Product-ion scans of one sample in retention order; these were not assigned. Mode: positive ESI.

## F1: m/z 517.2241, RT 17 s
strong (>30%): 158.081 175.108
medium (5-30%): 129.102 130.050 176.110
weak (<5%): 159.084

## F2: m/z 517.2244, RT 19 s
strong (>30%): 158.081 175.107
medium (5-30%): 129.102 130.050 176.110
weak (<5%): 159.085

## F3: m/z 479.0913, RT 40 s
strong (>30%): 139.038
medium (5-30%): 140.042 163.037 181.070 225.005 243.017 261.028 345.029 363.039 381.048

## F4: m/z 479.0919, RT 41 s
strong (>30%): 139.038
medium (5-30%): 140.044 163.041 225.007 243.017 261.025 287.055 363.036 381.048 393.048

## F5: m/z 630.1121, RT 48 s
strong (>30%): 139.038 179.034 257.044 287.054 327.045 425.084 447.068 465.079 481.043 499.058

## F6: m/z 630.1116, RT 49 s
strong (>30%): 139.038 257.045 287.054 299.055 327.049 425.088 447.067 465.079 481.042 499.054

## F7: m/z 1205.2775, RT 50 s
strong (>30%): 263.053 275.053 287.055 305.065 307.080 317.065 425.087 443.096 595.146 611.138

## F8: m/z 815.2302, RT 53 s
strong (>30%): 188.070 205.096
medium (5-30%): 127.039 139.038 189.073 287.055 305.066 307.080 425.087 443.098

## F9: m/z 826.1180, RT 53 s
strong (>30%): 622.029
medium (5-30%): 188.070 205.097 623.031
weak (<5%): 189.074

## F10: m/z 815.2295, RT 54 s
strong (>30%): 188.070 205.097
medium (5-30%): 127.039 139.038 146.059 275.056 287.054 305.066 425.086 443.097

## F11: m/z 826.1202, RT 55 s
strong (>30%): 622.029
medium (5-30%): 188.070 205.096 623.032
weak (<5%): 189.073 624.031

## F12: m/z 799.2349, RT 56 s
strong (>30%): 181.083 188.070
medium (5-30%): 139.038 205.097 247.059 271.059 275.055 289.069 307.079 427.099

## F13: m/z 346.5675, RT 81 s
strong (>30%): 139.038
medium (5-30%): 140.042 160.992 213.006 225.006 237.008 239.021 243.019 255.019 261.029

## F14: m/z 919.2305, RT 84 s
strong (>30%): 139.039 307.081
medium (5-30%): 140.042 151.038 169.049 181.049 289.071 308.084
weak (<5%): 163.038 309.087

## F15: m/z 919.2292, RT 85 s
strong (>30%): 139.038 307.081
medium (5-30%): 140.042 151.038 169.049 181.049 289.070 308.084
weak (<5%): 163.039 309.087

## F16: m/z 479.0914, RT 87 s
strong (>30%): 139.039
medium (5-30%): 140.040 206.995 225.008 243.015 261.028 345.025 363.036 381.050
weak (<5%): 337.026

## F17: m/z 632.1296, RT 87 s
strong (>30%): 139.038 307.082 329.063
medium (5-30%): 181.049 289.071 330.067 335.059 344.066 363.037 381.048

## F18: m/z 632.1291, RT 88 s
strong (>30%): 139.039 329.063
medium (5-30%): 140.042 181.050 307.080 330.065 363.038 381.051 393.048 531.083

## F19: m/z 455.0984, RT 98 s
strong (>30%): 139.038
medium (5-30%): 123.044 140.041 197.011 227.022 236.032 245.033 329.036 347.044 365.052

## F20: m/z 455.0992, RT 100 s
strong (>30%): 139.038
medium (5-30%): 123.042 140.038 179.000 197.012 227.022 239.019 245.033 347.045 365.056

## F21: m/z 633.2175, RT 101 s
strong (>30%): 123.044 139.038 291.086
medium (5-30%): 140.042 147.043 165.054 207.064 292.089
weak (<5%): 166.058 273.076

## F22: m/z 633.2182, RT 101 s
strong (>30%): 139.039 291.086
medium (5-30%): 123.044 140.042 147.044 165.054 207.065 292.090
weak (<5%): 249.075 273.075

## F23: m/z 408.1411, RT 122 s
strong (>30%): 217.069 232.072 241.076 320.105
medium (5-30%): 166.045 195.087 204.061 223.065 235.079 287.065

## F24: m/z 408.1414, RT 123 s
strong (>30%): 217.069 232.072 241.076
medium (5-30%): 166.044 175.049 195.086 204.062 223.067 287.066 320.106

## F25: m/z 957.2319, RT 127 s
strong (>30%): 195.087 287.055 305.065
medium (5-30%): 139.039 151.038 196.090 275.055 317.065 425.087 443.098

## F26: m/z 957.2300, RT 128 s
strong (>30%): 195.087 287.055 305.065
medium (5-30%): 139.039 151.037 155.033 263.054 275.055 425.086 443.099

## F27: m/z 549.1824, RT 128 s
strong (>30%): 195.087
medium (5-30%): 163.039 196.090
weak (<5%): 138.066 164.042

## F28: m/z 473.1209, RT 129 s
strong (>30%): 84.959 297.050 315.061
medium (5-30%): 102.971 163.038 195.086 279.041 287.067 298.055 316.057

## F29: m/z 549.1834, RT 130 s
strong (>30%): 195.087
medium (5-30%): 163.038 196.089
weak (<5%): 138.064 164.042

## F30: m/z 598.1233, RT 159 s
strong (>30%): 139.038 247.058 257.042 275.058 287.052 313.069 409.089 449.086 465.048 483.059

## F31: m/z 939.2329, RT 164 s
strong (>30%): 601.133 602.135
medium (5-30%): 127.041 289.069 318.093 319.102 449.080
weak (<5%): 275.055 603.137

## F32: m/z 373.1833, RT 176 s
strong (>30%): 371.168 373.182
medium (5-30%): 177.052

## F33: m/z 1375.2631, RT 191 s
strong (>30%): 139.038 289.070 459.092
medium (5-30%): 140.042 151.038 153.018 290.073 307.081 460.096
weak (<5%): 152.041

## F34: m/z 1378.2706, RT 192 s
strong (>30%): 139.038 289.070 459.092
medium (5-30%): 140.042 151.038 153.017 290.074 307.081 460.096
weak (<5%): 152.042

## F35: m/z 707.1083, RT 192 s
strong (>30%): 139.038 289.070 363.037
medium (5-30%): 140.045 153.018 163.040 290.073 345.025 515.047 685.069

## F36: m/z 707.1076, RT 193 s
strong (>30%): 139.038 289.070
medium (5-30%): 153.017 205.050 290.074 345.027 363.038 381.050 515.047 685.069

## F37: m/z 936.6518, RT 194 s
strong (>30%): 139.038 481.074
medium (5-30%): 151.039 289.072 482.078
weak (<5%): 290.075 307.081 459.094 515.050 685.074

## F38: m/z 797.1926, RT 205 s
strong (>30%): 139.039
medium (5-30%): 140.042 147.045 151.039 153.018 181.052 289.071 290.074 307.080
weak (<5%): 148.048

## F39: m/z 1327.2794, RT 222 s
strong (>30%): 123.044 273.075 443.097
medium (5-30%): 124.047 139.039 151.038 153.018 274.078 291.086 444.100

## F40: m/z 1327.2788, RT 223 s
strong (>30%): 123.043 273.075 443.097
medium (5-30%): 124.047 139.039 151.038 153.018 274.078 291.086 444.102

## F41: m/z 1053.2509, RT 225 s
strong (>30%): 303.049
medium (5-30%): 123.043 139.039 304.053 465.103
weak (<5%): 129.054 289.069 291.087 305.058 466.105

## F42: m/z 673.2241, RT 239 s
strong (>30%): 139.039 175.108 179.070
medium (5-30%): 140.043 158.080 163.038 180.073 191.071 329.104 347.110

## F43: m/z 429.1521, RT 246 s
strong (>30%): 139.039 153.017 232.070 234.086 429.150
medium (5-30%): 107.048 120.044 123.044 154.021 233.075

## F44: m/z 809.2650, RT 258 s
strong (>30%): 319.080
medium (5-30%): 137.057 151.039 163.074 175.075 299.125 301.067 311.127 320.087 579.217

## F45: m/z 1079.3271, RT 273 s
strong (>30%): 311.113 357.119 501.161
medium (5-30%): 312.117 339.109 342.109 433.115 483.152 502.164 933.270

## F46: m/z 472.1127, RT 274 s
strong (>30%): 333.079 335.095
medium (5-30%): 334.083 336.098
weak (<5%): 139.037 275.069 337.098

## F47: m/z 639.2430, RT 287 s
strong (>30%): 413.156 442.158 639.242
medium (5-30%): 177.054 178.058 189.051 232.072 245.079 399.144 443.164

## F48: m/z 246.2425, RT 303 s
strong (>30%): 246.244
medium (5-30%): 88.075 106.085 202.217 228.230

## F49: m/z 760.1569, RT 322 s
strong (>30%): 147.043 477.117
medium (5-30%): 148.044 169.025 478.120
weak (<5%): 119.050

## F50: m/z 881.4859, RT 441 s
strong (>30%): 881.486
medium (5-30%): 681.348 878.521

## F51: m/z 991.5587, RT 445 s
strong (>30%): 991.562
medium (5-30%): 184.070

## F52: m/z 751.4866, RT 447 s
strong (>30%): 523.360 751.484
medium (5-30%): 184.071 524.360 749.376
weak (<5%): 353.267

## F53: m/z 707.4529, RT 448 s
strong (>30%): 707.454
medium (5-30%): 184.072 429.180 519.289

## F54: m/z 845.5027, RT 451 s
strong (>30%): 845.503
medium (5-30%): 184.073 843.485
weak (<5%): 313.274 314.278 535.282 551.286 552.290

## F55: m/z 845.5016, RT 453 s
strong (>30%): 845.500
medium (5-30%): 184.072 551.282 843.494
weak (<5%): 273.181 313.273 333.210 535.286 587.465

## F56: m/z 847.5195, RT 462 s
strong (>30%): 845.502 847.519
medium (5-30%): 184.072 313.278 351.209 365.228 519.292 520.305 843.490 844.485

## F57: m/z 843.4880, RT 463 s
strong (>30%): 184.073 843.490
medium (5-30%): 335.261 365.234 375.251 519.297

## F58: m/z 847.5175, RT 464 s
strong (>30%): 845.501 847.519
medium (5-30%): 184.072 275.202 313.273 519.293 843.484 844.493
weak (<5%): 351.214 569.296

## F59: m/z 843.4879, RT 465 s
strong (>30%): 184.074 843.485
medium (5-30%): 313.279 335.253 519.294 520.303

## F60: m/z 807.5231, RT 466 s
strong (>30%): 184.073 335.256
medium (5-30%): 185.076 273.182 275.196 336.263 349.238 367.252 609.453 776.525

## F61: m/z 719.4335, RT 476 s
strong (>30%): 719.434
medium (5-30%): 184.075 313.276 441.211 519.295
weak (<5%): 165.129 239.235 539.288 540.297 575.494

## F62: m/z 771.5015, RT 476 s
strong (>30%): 609.451 610.457 771.504
medium (5-30%): 159.117 184.074 337.257 517.403 591.448 611.455 769.407

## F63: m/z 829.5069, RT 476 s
strong (>30%): 829.509
medium (5-30%): 184.073 535.288 645.480
weak (<5%): 185.082 536.288 769.461 810.528 826.524 827.509

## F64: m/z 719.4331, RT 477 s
strong (>30%): 719.434
medium (5-30%): 441.207 519.294
weak (<5%): 147.114 184.072 313.273 442.218 520.297 574.489 575.494

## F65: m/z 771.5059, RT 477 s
strong (>30%): 609.453 610.454
medium (5-30%): 591.436 611.462 771.502
weak (<5%): 173.131 183.111 517.395 535.409 592.439

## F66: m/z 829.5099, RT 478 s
strong (>30%): 829.507
medium (5-30%): 184.073 535.291
weak (<5%): 536.284 769.413 827.501

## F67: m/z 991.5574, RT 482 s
strong (>30%): 991.560
weak (<5%): 681.342 713.340

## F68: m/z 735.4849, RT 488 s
strong (>30%): 733.451 735.480
medium (5-30%): 255.159 377.266 378.270 455.228 519.286 599.509
weak (<5%): 456.227 595.472

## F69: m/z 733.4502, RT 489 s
strong (>30%): 733.449
medium (5-30%): 455.226 519.285
weak (<5%): 377.265 456.228 520.292

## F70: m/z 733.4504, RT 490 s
strong (>30%): 733.451
medium (5-30%): 455.226 456.232 519.289 520.299

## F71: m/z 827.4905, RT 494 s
strong (>30%): 184.073 827.491
medium (5-30%): 273.184 519.287 549.259 825.477
weak (<5%): 124.999 185.074 217.156 347.220

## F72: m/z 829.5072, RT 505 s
strong (>30%): 827.493 829.509
medium (5-30%): 184.073 519.294 520.288 549.270 573.489 587.470 825.469 826.480

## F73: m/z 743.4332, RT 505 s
strong (>30%): 599.506 600.506 743.434
medium (5-30%): 121.100 184.073 263.238 306.276 465.207 519.293 601.515

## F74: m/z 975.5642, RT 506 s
strong (>30%): 975.564
weak (<5%): 353.264 644.008 681.348 682.352 697.344 973.550

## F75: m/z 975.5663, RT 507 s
strong (>30%): 975.566
weak (<5%): 353.266 644.009 681.347 682.345 683.355 697.336 698.338 813.525

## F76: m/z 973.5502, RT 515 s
strong (>30%): 973.555
medium (5-30%): 681.343 969.574 970.588
weak (<5%): 682.355 695.334 971.587

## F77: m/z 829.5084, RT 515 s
strong (>30%): 184.074 829.506
medium (5-30%): 519.296 573.485 574.485 651.459 827.486
weak (<5%): 313.280

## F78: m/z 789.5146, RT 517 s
strong (>30%): 184.073
medium (5-30%): 185.078 229.142 335.259 776.521
weak (<5%): 125.000 275.195 349.236 609.450 610.450

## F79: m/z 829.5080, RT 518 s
strong (>30%): 829.506
medium (5-30%): 184.072 519.289 551.284 573.486
weak (<5%): 313.273 333.202 520.303 574.495 827.497

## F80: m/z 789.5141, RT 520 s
strong (>30%): 184.073 335.258
medium (5-30%): 277.179 336.262 529.390 530.388 569.416 609.443 613.448 776.521

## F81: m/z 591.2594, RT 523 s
strong (>30%): 588.554 591.261
medium (5-30%): 487.250 531.240 532.243 589.239 589.553
weak (<5%): 589.419

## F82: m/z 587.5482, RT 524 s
strong (>30%): 587.549
medium (5-30%): 488.252 531.242 532.245

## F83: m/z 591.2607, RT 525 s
strong (>30%): 591.261
medium (5-30%): 487.248 531.239 532.245 533.251 588.554 589.245
weak (<5%): 488.247 534.258 589.554

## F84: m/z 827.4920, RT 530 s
strong (>30%): 827.491
medium (5-30%): 184.074 519.296 549.269 573.486
weak (<5%): 520.301

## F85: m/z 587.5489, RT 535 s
strong (>30%): 587.548
medium (5-30%): 533.257

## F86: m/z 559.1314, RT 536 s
strong (>30%): 559.131
medium (5-30%): 559.071
weak (<5%): 559.421

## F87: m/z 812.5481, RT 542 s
strong (>30%): 184.073
medium (5-30%): 146.976 185.076 519.290 520.301 535.283 591.492 635.465 759.454 812.541

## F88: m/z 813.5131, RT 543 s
strong (>30%): 813.513
medium (5-30%): 184.073 519.292 535.287
weak (<5%): 317.207 520.294 536.294 635.469 759.459 811.501

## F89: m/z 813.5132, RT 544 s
strong (>30%): 813.513
medium (5-30%): 519.292 535.288
weak (<5%): 184.073 259.205 317.205 335.257 520.297 521.295 536.291

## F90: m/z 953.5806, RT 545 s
strong (>30%): 953.582
weak (<5%): 659.369 697.340 791.526 813.506 814.513 815.512

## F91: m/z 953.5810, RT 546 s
strong (>30%): 953.582
weak (<5%): 597.412 659.361 697.341 791.535 813.511 814.525

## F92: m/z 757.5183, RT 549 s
strong (>30%): 184.073 597.486
medium (5-30%): 135.117 261.216 306.281 317.249 337.275 598.488 599.496 754.512

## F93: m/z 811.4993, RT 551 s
strong (>30%): 811.498
medium (5-30%): 184.072 519.292 520.295 533.274
weak (<5%): 259.203 313.271 315.191 629.474 753.470

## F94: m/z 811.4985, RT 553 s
strong (>30%): 811.498
medium (5-30%): 184.072 519.293 533.271
weak (<5%): 259.206 313.274 315.195 520.297 534.275 629.481

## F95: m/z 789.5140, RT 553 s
strong (>30%): 184.073 219.174 335.258 609.452
medium (5-30%): 220.175 275.200 336.262 349.236 350.243 610.455

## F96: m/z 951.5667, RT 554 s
strong (>30%): 951.564
medium (5-30%): 587.552 812.504

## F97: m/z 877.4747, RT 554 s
strong (>30%): 877.471
medium (5-30%): 583.257 621.232
weak (<5%): 270.980 584.254 622.234 811.505 812.507

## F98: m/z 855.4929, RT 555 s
strong (>30%): 611.465 612.471
medium (5-30%): 283.020 353.269 373.234 573.480 579.287 613.468 837.478 838.482

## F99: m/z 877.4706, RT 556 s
strong (>30%): 877.476
medium (5-30%): 583.253 811.505
weak (<5%): 575.501 584.260 621.239 761.478 812.485

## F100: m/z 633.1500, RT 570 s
strong (>30%): 633.151
weak (<5%): 329.244 357.074

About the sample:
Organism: Camellia sinensis
MS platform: maXis
Study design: Untargeted LC-MS/MS metabolomics of commercial tea products (green, black, white, oolong, pu'er, matcha), comparing tea brewed in hot water for different times with ethanol-extracted dry tea leaves. Designed as a food metabolomics class project.
Treatment: no brewing (dry leaves)
Strain: Green tea
Extract: ethanol-water (19:1)
Method: C18 RP-UHPLC, maXis Impact HD, ESI positive
Material: dry tea leaves
Brand: Lipton
Study: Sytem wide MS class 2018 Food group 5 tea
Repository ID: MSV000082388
